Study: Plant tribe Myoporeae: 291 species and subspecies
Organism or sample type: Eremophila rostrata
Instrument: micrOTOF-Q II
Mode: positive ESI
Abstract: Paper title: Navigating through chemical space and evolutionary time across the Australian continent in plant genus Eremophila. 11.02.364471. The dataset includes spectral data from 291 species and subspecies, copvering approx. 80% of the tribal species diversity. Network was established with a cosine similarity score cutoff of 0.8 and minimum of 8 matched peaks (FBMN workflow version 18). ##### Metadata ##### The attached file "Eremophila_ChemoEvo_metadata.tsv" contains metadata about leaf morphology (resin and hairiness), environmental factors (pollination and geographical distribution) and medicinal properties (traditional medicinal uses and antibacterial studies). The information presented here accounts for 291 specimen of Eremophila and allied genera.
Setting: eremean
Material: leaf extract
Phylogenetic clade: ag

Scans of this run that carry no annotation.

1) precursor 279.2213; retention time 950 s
81.0696:999 67.0537:926 95.0850:768 109.1004:202 93.0689:191 107.0851:127 79.0543:118 69.0682:94 135.1152:85 137.1353:72 123.1151:71 121.1031:69 82.0723:62 131.0852:58 91.0539:54 199.1096:53 119.0881:51 135.0760:49 68.0571:44

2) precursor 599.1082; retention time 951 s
599.1160:999 330.0705:939 329.0638:584 271.0588:546 331.0685:189 272.0699:128 329.1275:79 301.0681:74 315.0490:71 241.0500:69 270.0509:50 332.0692:42

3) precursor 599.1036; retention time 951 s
330.0720:999 329.0611:848 271.0585:490 331.0746:258 270.0522:107 301.0708:94 241.0476:87 272.0652:62 329.2169:58 547.0493:55 581.1175:55 189.1267:45

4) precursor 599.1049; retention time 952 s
599.1132:999 330.0729:902 271.0586:611 329.0687:503 331.0753:233 301.0776:159 271.1091:105 270.0590:84 272.0668:65 503.2419:51 286.0645:48 315.0419:40

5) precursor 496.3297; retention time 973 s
184.0734:999 104.1069:458 185.0849:65 478.3100:60 419.2553:57

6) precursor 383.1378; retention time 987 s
111.0810:999 112.0840:158 69.0332:110

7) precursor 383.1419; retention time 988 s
111.0802:999 112.0836:152 69.0338:146 255.0615:87 55.0534:42

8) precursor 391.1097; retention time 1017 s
167.0345:999 105.0327:908 376.2549:450 391.1106:147 168.0355:140 376.3262:80 106.0363:69 185.0518:66 377.2527:59 77.0394:57 105.0732:55

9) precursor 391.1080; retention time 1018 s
167.0316:999 105.0330:702 376.2569:255 106.0389:101 168.0350:92

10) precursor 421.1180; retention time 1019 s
135.0427:999 167.0300:147 136.0473:146 163.1508:47

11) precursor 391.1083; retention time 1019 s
167.0336:999 105.0335:695 376.2622:111 168.0371:58 77.0378:52

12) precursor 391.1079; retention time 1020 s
167.0331:999 105.0333:695 391.1126:101 168.0367:75 376.2546:51 77.0376:43

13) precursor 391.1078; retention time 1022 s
167.0334:999 105.0330:710 168.0372:100 376.2558:62 106.0369:56 77.0376:51

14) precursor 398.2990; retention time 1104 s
121.0642:999 138.0885:147 91.0530:125 95.0853:99 122.0675:92 159.1123:58 109.1002:48 137.1299:47 121.1293:46 123.1132:45 261.2271:42

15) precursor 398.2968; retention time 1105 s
121.0636:999 138.0910:337 95.0855:105 81.0704:98 122.0672:69 135.1167:57 67.0538:56 93.0680:52 163.1429:50 131.0977:45 109.0986:41 398.2993:41

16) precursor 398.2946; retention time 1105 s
121.0641:999 138.0908:308 122.0668:109 81.0713:81 109.0996:68 95.0840:68

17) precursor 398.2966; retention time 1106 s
121.0638:999 138.0904:221 81.0698:108 122.0672:84 95.0848:69 67.0532:61 93.0686:57

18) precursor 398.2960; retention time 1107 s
121.0640:999 138.0900:154 122.0668:109 81.0679:91 109.0998:61 95.0850:59 67.0533:56 93.0731:40

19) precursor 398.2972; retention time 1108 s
121.0642:999 138.0904:291 122.0684:136 95.0839:84 93.0684:58 81.0684:52

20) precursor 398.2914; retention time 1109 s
121.0638:999 138.0907:198 95.0854:111 122.0683:72 67.0538:67 81.0697:54

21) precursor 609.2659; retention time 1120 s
609.2732:999 279.1254:79 319.1329:58 421.2419:54

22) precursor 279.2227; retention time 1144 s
95.0852:999 67.0520:950 81.0702:858 109.1013:474 123.1132:172 151.0752:108 107.0863:106 93.0689:94 96.0869:93 82.0737:92 119.0856:92 135.1147:92 121.1037:91 147.0744:88 79.0524:84 217.1183:81 137.1286:80 199.1161:79 83.0858:77 105.0751:74 245.1129:68 109.0641:67

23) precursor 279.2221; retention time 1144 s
95.0850:999 81.0696:762 67.0534:599 109.1007:442 123.1149:251 107.0853:113 93.0675:106 121.1006:97 147.0840:89 79.0541:88 173.1291:86 105.0701:78 82.0724:73 171.1174:68 83.0867:66 135.0858:62 119.0826:59 65.0380:57 69.0678:49 96.0910:48 143.0829:46 131.0837:45

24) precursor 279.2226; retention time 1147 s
81.0699:999 95.0851:839 67.0540:703 109.1007:402 123.1168:176 79.0542:122 82.0731:96 107.0856:87 93.0700:86 96.0893:72 135.1184:68 121.0991:68 119.0847:66 68.0587:59 91.0546:58 69.0683:48 105.0706:43 110.1039:42 83.0864:41

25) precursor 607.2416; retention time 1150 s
579.2441:999 547.2319:526

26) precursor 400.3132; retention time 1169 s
121.0638:999 138.0877:259 122.0683:199 400.3091:127 81.0694:77 133.1271:75 93.0726:73 83.0800:65 149.0231:61 95.0815:60 369.2099:56 69.0771:55 67.0514:54

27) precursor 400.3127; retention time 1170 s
121.0638:999 138.0914:356 400.3084:77 109.1028:76 81.0698:70 93.0686:68 149.0210:59 398.2391:58 109.1300:57 161.1235:54 290.2084:52 158.0913:48 122.0698:47 97.1005:46 119.0476:45 139.0930:43

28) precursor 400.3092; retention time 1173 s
121.0641:999 138.0911:249 122.0657:128 81.0700:80 109.0983:56 77.0354:48

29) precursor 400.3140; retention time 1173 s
121.0642:999 138.0910:163 122.0689:108

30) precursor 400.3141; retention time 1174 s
121.0657:999 138.0911:184 122.0685:150 81.0682:60 83.0827:50 93.0729:50 133.0969:50 215.1879:40

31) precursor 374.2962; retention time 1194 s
121.0650:999 138.0924:170 122.0715:96 121.1062:68 83.0860:58

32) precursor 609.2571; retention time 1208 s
591.2620:999 592.2590:301 549.2402:172 444.8173:161 591.5983:134 531.2176:125 559.2283:122 521.2673:115

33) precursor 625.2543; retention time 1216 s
538.2592:999 155.0837:872 565.3226:824 311.1629:777

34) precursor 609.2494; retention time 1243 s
591.2579:999 592.2597:406 531.2342:137 550.2608:85 560.2465:71 559.2355:65 593.2645:60 532.2371:58 549.2433:52 591.4277:43

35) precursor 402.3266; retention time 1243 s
121.0638:999 138.0902:192 122.0720:96 139.0948:48

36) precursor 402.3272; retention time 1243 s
121.0643:999 138.0921:362 122.0679:133 95.0855:58 107.0836:55 100.0740:50 139.1009:48 149.0369:46

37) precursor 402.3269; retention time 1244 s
121.0647:999 138.0912:299 122.0653:114 83.0840:53 81.0690:50 98.0648:47

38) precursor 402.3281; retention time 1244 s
121.0641:999 138.0899:471 122.0690:103 93.0682:60

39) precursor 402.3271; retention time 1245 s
121.0647:999 138.0906:432 402.3275:126 83.0840:66 122.0720:62 69.0688:51 308.2943:42

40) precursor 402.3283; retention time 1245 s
121.0644:999 138.0890:259 122.0700:70

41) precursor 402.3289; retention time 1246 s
121.0646:999 138.0908:389 402.3317:171 122.0690:71 83.0859:43 77.0363:42

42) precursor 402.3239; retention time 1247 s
121.0645:999 138.0887:355 122.0679:111 402.3296:92

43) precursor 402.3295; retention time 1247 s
121.0637:999 138.0922:261 122.0698:93 95.0879:54

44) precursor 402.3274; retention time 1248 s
121.0644:999 138.0917:338 122.0688:142 139.0914:61 97.1059:53 111.1141:52 93.0707:42

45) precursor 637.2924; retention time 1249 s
581.2383:999 582.2437:364 525.2266:111 337.0244:97 393.0848:82 582.4134:78 295.0920:65 581.4438:60

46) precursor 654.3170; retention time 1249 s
637.3046:999 638.3011:313 581.2578:157 639.3051:105 582.2422:64 582.2936:63 637.6306:48

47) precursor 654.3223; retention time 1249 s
637.3015:999 638.3074:411 581.2371:234 638.4055:87 639.3100:69

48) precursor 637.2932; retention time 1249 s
637.2997:999 581.2407:820 582.2466:251 525.1714:96 337.0254:77 526.1751:65 393.1000:63 469.1436:51 525.3026:50 583.2461:47 297.8822:33 466.3850:33

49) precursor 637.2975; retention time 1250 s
637.3032:999 581.2422:948 582.2382:305 525.1705:145 582.3552:81 583.2240:78 393.0842:59 583.3002:45

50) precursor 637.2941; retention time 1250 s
581.2371:999 582.2513:264 525.1731:89 393.0789:77 582.3955:66 583.2423:61 526.2603:51 581.5474:41 526.1804:40

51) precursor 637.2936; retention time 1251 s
637.3021:999 581.2372:738 582.2473:249 525.1789:95 393.0821:46 583.2506:41 121.0993:39 275.1922:38 526.2214:36 283.1290:35 394.0679:35 581.4315:31 348.2755:31

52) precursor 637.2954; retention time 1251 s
637.3008:999 581.2382:713 582.2469:335 525.1769:103 337.0122:64 393.0793:59 525.2687:37 583.2553:35

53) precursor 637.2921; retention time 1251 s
637.3002:999 581.2370:624 582.2449:179 525.1762:88 393.0838:74 582.3247:71 583.2430:54 337.0365:32 285.1072:31 635.2734:31

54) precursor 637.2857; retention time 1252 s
581.2399:999 582.2421:261 525.1752:127 337.0263:100 582.3705:93 393.0790:80 456.4244:67 600.8572:58

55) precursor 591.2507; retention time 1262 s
175.1709:999

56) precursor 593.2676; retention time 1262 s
593.2678:999 591.2496:371 121.1174:44 465.2290:43

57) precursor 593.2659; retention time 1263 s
591.2584:999 142.0888:179 533.2729:162 580.1086:157 147.1148:148 579.2864:137

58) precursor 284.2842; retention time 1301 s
69.0690:999 88.0738:919 102.0899:449 81.0691:418 67.0608:376 83.0877:373 93.0724:352 97.1012:338 121.0961:331 107.0907:327 71.0887:279 135.1178:265 125.1487:258 136.1214:258 79.0548:251 95.0838:247 111.1118:247 163.1386:247 191.1745:244 74.0611:212 123.1226:209 170.1900:181

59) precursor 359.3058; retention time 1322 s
71.0848:999 85.1004:790 95.0848:624 109.1004:518 81.0703:265 83.0851:264 97.1017:255 267.2701:183 99.1164:180 111.1145:169 341.3010:166 69.0689:130 137.1328:125 67.0520:124 123.1159:118 268.2723:73 85.0632:71 113.1355:69 72.0880:66 86.1035:59 96.0866:53 89.0569:52

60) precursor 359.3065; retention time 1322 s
71.0848:999 85.0999:790 95.0845:629 81.0701:511 109.1009:350 97.1013:300 83.0859:267 123.1156:238 67.0537:229 69.0682:192 99.1173:171 267.2667:166 111.1165:120 341.3069:114 137.1313:97 268.2657:87 86.1044:76 57.0702:72 125.1354:69 285.2825:64 342.3065:63 249.2484:63

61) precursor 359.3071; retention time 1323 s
71.0859:999 85.1005:896 95.0858:876 81.0696:501 97.1009:477 83.0853:450 109.1015:449 69.0707:262 67.0544:243 267.2667:230 111.1176:220 99.1149:212 341.3059:211 57.0669:200 123.1180:176 137.1319:161 113.1354:133 96.0897:100 285.2787:91 72.0923:84 86.1042:84 84.0893:61

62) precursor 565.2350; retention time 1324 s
521.2587:999 503.2891:767 137.0913:503 95.0843:451 503.2400:380 563.3470:348 249.1417:342 135.1773:329 241.0131:329 83.0901:322 121.1025:316 388.2584:316

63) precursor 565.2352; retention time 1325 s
565.2422:999 95.0853:36 503.3205:32 563.3409:31 341.3027:31 503.2484:27 521.2512:27 109.0960:24 191.1746:23 128.0657:21 387.3518:21 67.0558:20 507.2724:19 177.1744:19 504.2258:18 434.2271:18 448.2152:18 521.3298:17 79.0517:17 433.2416:17
